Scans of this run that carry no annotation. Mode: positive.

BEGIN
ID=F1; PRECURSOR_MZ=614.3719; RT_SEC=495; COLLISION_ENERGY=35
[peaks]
581.969/999
251.852/972
86.096/935
396.981/933
211.004/738
91.042/708
END

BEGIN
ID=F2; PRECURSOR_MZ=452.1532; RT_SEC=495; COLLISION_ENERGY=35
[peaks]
452.153/999
155.070/194
89.059/184
163.132/96
312.155/78
239.148/74
319.006/69
170.051/65
111.862/64
215.965/61
80.869/58
94.887/57
END

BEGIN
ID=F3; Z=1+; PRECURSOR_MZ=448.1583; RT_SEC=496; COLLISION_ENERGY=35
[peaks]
448.158/999
430.260/105
349.347/96
133.158/96
216.989/93
193.908/89
110.851/88
208.813/85
END

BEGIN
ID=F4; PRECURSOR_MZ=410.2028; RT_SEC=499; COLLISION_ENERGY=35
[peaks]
115.086/999
98.060/731
296.123/647
70.065/605
289.981/498
221.065/471
336.893/455
82.906/449
246.989/446
109.899/435
131.827/400
121.035/396
126.851/391
END

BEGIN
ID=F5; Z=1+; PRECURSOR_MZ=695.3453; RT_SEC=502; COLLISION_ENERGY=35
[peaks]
311.134/999
254.112/960
453.207/687
382.171/669
226.117/457
89.059/448
510.229/433
205.926/297
103.869/237
END

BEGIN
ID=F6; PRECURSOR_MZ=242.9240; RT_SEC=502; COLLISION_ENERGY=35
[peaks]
128.081/999
184.116/773
106.986/737
194.020/645
98.005/643
95.048/607
121.023/590
END

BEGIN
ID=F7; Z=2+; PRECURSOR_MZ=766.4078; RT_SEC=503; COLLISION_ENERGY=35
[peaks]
173.464/999
270.144/993
497.235/955
173.457/675
347.334/667
766.408/656
528.901/648
588.625/627
191.323/618
369.176/617
1449.469/611
704.054/606
457.897/600
771.919/583
267.535/577
739.152/562
279.993/561
400.685/549
END

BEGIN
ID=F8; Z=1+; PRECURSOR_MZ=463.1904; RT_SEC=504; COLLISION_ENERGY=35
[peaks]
463.190/999
265.126/93
361.147/83
435.193/37
418.167/25
127.126/18
345.872/18
291.699/16
172.092/16
END

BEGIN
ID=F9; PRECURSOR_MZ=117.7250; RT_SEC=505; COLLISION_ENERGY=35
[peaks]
58.065/999
59.073/774
END

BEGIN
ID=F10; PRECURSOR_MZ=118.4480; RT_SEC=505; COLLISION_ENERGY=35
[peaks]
58.065/999
59.073/740
END

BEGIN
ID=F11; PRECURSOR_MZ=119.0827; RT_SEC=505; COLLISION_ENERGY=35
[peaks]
59.068/999
58.065/764
60.076/688
59.073/517
65.026/29
END

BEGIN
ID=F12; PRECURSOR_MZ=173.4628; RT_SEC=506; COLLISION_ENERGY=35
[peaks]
78.920/999
146.166/938
103.958/924
140.852/903
167.810/881
112.046/872
95.123/810
END

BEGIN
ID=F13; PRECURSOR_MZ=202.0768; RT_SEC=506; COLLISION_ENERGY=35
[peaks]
202.077/999
144.102/54
END

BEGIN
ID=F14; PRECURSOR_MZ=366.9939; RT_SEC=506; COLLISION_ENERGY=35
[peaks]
117.987/999
153.120/427
164.150/371
END

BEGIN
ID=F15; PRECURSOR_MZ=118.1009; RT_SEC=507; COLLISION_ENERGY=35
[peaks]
58.065/999
59.073/650
END

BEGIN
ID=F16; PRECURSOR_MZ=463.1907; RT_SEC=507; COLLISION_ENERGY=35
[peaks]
463.190/999
361.147/53
265.127/51
418.167/39
85.072/24
119.866/22
END

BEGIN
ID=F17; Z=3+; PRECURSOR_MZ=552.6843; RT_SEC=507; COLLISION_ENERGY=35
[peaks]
147.356/999
173.461/762
147.365/717
767.393/670
147.347/592
697.891/575
147.375/562
1315.235/558
221.138/547
140.068/546
422.458/543
500.345/529
178.811/527
147.383/522
435.747/511
567.432/501
147.392/488
170.750/484
END

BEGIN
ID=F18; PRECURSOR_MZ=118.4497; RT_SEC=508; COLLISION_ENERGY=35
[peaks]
58.065/999
59.073/408
END

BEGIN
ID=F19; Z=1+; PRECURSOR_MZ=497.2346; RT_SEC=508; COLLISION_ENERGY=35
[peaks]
70.065/999
497.237/978
226.118/499
244.127/440
363.818/396
254.113/389
314.218/366
97.089/356
128.033/354
223.819/353
181.889/336
148.034/335
138.839/333
202.134/315
237.801/315
97.133/299
END

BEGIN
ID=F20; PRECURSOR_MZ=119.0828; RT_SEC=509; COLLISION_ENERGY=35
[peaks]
59.068/999
58.065/763
60.076/703
59.073/512
END

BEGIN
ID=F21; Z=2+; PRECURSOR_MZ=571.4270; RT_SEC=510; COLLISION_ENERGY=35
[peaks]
147.357/999
173.463/940
133.085/939
147.346/775
906.436/760
177.111/667
624.827/663
391.378/657
147.365/572
147.337/563
148.815/535
738.012/528
371.642/526
275.125/519
521.764/508
588.637/503
157.568/438
147.386/428
END

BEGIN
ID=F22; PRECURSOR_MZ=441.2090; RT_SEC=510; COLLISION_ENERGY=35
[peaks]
70.065/999
274.274/367
122.137/353
153.916/343
149.967/336
END

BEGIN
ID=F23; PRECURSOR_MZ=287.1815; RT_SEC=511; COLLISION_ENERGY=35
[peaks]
287.182/999
70.065/648
256.140/345
228.131/315
105.141/300
74.935/281
165.806/277
100.039/275
110.866/269
96.966/249
103.886/247
85.977/240
193.210/232
END

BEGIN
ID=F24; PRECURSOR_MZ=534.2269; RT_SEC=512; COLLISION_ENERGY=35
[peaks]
534.227/999
89.059/138
336.162/74
418.169/73
361.066/50
133.085/48
END

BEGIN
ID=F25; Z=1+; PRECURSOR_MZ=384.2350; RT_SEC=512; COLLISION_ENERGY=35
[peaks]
384.235/999
98.059/255
197.091/199
117.090/135
70.065/110
334.847/103
94.054/96
END

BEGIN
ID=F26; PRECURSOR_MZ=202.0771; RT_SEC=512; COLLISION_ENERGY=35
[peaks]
202.077/999
165.957/33
185.240/31
END

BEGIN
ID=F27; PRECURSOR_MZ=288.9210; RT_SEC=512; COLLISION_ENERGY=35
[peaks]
90.976/999
57.070/791
171.138/679
162.802/330
160.010/317
237.098/296
216.243/278
86.083/267
END

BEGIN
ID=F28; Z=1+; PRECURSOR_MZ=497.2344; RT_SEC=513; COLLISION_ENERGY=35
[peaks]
70.065/999
497.234/823
325.149/478
254.112/444
226.245/296
101.046/265
358.165/248
112.944/243
END

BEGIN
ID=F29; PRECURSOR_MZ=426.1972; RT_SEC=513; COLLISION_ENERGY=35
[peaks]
70.065/999
183.075/684
254.112/556
173.091/402
260.118/392
96.874/391
97.865/363
103.898/336
164.919/325
END

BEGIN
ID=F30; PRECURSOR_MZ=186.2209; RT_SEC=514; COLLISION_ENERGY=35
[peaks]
57.070/999
186.221/831
151.949/606
61.914/574
158.005/569
65.099/551
174.903/543
182.015/542
133.879/500
END

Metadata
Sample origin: Homo sapiens
Acquired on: Obitrap ID-X Tribrid
Study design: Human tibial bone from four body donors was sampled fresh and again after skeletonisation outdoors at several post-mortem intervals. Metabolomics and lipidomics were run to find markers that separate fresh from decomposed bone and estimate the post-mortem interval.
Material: tibial bone
Method: HILIC, positive ESI, metabolomics
Clinical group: deceased body donor
Decomposition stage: Fresh
Time: 2-10 days (fresh, pre-placement)
Dataset: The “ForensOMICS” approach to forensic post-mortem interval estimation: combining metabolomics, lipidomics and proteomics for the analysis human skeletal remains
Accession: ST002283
